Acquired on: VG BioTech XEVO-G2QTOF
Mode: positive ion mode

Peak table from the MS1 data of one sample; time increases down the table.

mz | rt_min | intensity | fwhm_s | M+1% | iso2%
114.972 | 12.88 | 4.4e2 | 1 | - | -
131.969 | 12.88 | 5.2e2 | 1 | - | -
172.995 | 12.88 | 3.9e2 | 1 | - | -
155.992 | 12.88 | 3.3e2 | 1 | - | -
111.970 | 12.88 | 4.6e2 | 2 | - | -
141.984 | 12.89 | 7.5e2 | 3 | - | -
109.523 | 12.89 | 5.2e2 | 2 | - | -
227.981 | 12.89 | 4.1e2 | 1 | - | -
300.897 | 12.89 | 7.5e2 | 4 | - | -
168.484 | 12.89 | 3.5e2 | 2 | - | -
130.011 | 12.90 | 3.6e2 | 1 | - | -
206.437 | 12.90 | 3.3e2 | 1 | - | -
142.995 | 12.90 | 3.4e2 | 0 | - | -
88.510 | 12.90 | 4.5e2 | 3 | - | -
90.499 | 12.90 | 3.1e2 | 1 | - | -
304.892 | 12.90 | 5.4e2 | 3 | - | -
167.982 | 12.90 | 4.1e2 | 2 | - | -
276.899 | 12.90 | 3.4e2 | 1 | - | -
142.961 | 12.90 | 7.4e2 | 4 | - | -
287.890 | 12.90 | 4.1e2 | 1 | - | -
128.968 | 12.90 | 3.3e2 | 1 | - | -
131.931 | 12.91 | 5.5e2 | 2 | - | -
494.812 | 12.91 | 5.0e2 | 1 | - | -
301.891 | 12.91 | 5.0e2 | 1 | - | -
114.967 | 12.91 | 4.5e2 | 1 | - | -
160.966 | 12.91 | 4.5e2 | 1 | - | -
145.985 | 12.91 | 3.4e2 | 3 | - | -
174.956 | 12.91 | 7.2e2 | 1 | - | -
227.983 | 12.91 | 4.6e2 | 4 | - | -
260.887 | 12.91 | 3.3e2 | 3 | - | -
199.973 | 12.91 | 3.4e2 | 1 | - | -
284.914 | 12.91 | 5.5e2 | 1 | - | -
142.966 | 12.92 | 3.7e2 | 1 | - | -
170.980 | 12.92 | 3.7e2 | 1 | - | -
315.886 | 12.92 | 3.5e2 | 2 | - | -
252.922 | 12.92 | 3.2e2 | 2 | - | -
153.961 | 12.92 | 5.9e2 | 2 | - | -
139.470 | 12.92 | 5.1e2 | 2 | - | -
354.847 | 12.92 | 3.9e2 | 1 | - | -
233.396 | 12.92 | 3.6e2 | 2 | - | -
214.891 | 12.92 | 4.3e2 | 2 | - | -
256.892 | 12.92 | 6.9e2 | 1 | - | -
126.957 | 12.92 | 5.4e2 | 3 | - | -
272.887 | 12.92 | 4.2e2 | 0 | - | -
249.914 | 12.92 | 3.9e2 | 1 | - | -
355.840 | 12.92 | 3.2e2 | 1 | - | -
203.973 | 12.93 | 7.0e2 | 1 | - | -
313.818 | 12.93 | 6.1e2 | 1 | - | -
167.999 | 12.93 | 5.5e2 | 1 | - | -
166.987 | 12.93 | 3.8e2 | 1 | - | -
169.997 | 12.93 | 3.3e2 | 1 | - | -
353.834 | 12.93 | 7.6e2 | 2 | - | -
97.966 | 12.93 | 5.6e2 | 1 | - | -
313.813 | 12.93 | 7.3e2 | 1 | 21 | -
256.918 | 12.93 | 6.7e2 | 2 | 28 | -
159.984 | 12.93 | 3.8e2 | 1 | - | -
197.994 | 12.93 | 3.1e2 | 1 | - | -
280.916 | 12.93 | 7.4e2 | 3 | - | -
425.762 | 12.93 | 5.5e2 | 1 | 32 | -
342.812 | 12.93 | 4.5e2 | 1 | - | -
212.885 | 12.93 | 4.4e2 | 2 | - | -
172.961 | 12.93 | 4.2e2 | 1 | - | -
458.735 | 12.93 | 4.0e2 | 2 | - | -
275.860 | 12.93 | 4.0e2 | 1 | - | -
89.939 | 12.93 | 4.0e2 | 1 | - | -
396.741 | 12.93 | 3.9e2 | 2 | - | -
425.766 | 12.93 | 7.0e2 | 2 | - | -
312.808 | 12.93 | 3.4e2 | 2 | - | -
287.888 | 12.93 | 3.3e2 | 2 | - | -
255.916 | 12.94 | 6.7e2 | 1 | - | -
90.509 | 12.94 | 6.7e2 | 1 | - | -
245.856 | 12.94 | 5.2e2 | 3 | - | -
124.958 | 12.94 | 4.0e2 | 1 | - | -
91.502 | 12.94 | 3.5e2 | 1 | - | -
142.966 | 12.94 | 4.4e2 | 1 | - | -
138.997 | 12.94 | 3.8e2 | 1 | - | -
197.934 | 12.94 | 5.1e2 | 3 | - | -
217.861 | 12.94 | 5.1e2 | 2 | - | -
160.955 | 12.94 | 3.2e2 | 1 | - | -
127.970 | 12.94 | 6.7e2 | 1 | - | -
166.983 | 12.94 | 3.4e2 | 1 | - | -
301.888 | 12.94 | 3.3e2 | 1 | - | -
315.882 | 12.94 | 3.8e2 | 1 | - | -
153.011 | 12.95 | 6.7e2 | 8 | - | -
200.993 | 12.95 | 4.2e2 | 2 | - | -
230.892 | 12.95 | 3.2e2 | 3 | - | -
89.012 | 12.95 | 3.1e2 | 1 | - | -
172.998 | 12.95 | 4.7e2 | 2 | - | -
114.973 | 12.95 | 5.3e2 | 2 | - | -
167.985 | 12.95 | 4.2e2 | 1 | - | -
201.007 | 12.96 | 5.6e2 | 1 | - | -
227.987 | 12.96 | 3.6e2 | 1 | - | -
152.996 | 12.96 | 3.7e2 | 1 | - | -
166.986 | 12.96 | 3.1e2 | 1 | - | -
358.810 | 12.96 | 4.4e2 | 2 | - | -
99.514 | 12.96 | 3.8e2 | 3 | - | -
271.893 | 12.96 | 3.3e2 | 3 | - | -
127.968 | 12.96 | 5.3e2 | 1 | - | -
158.002 | 12.96 | 5.2e2 | 1 | - | -
138.992 | 12.96 | 4.4e2 | 1 | - | -
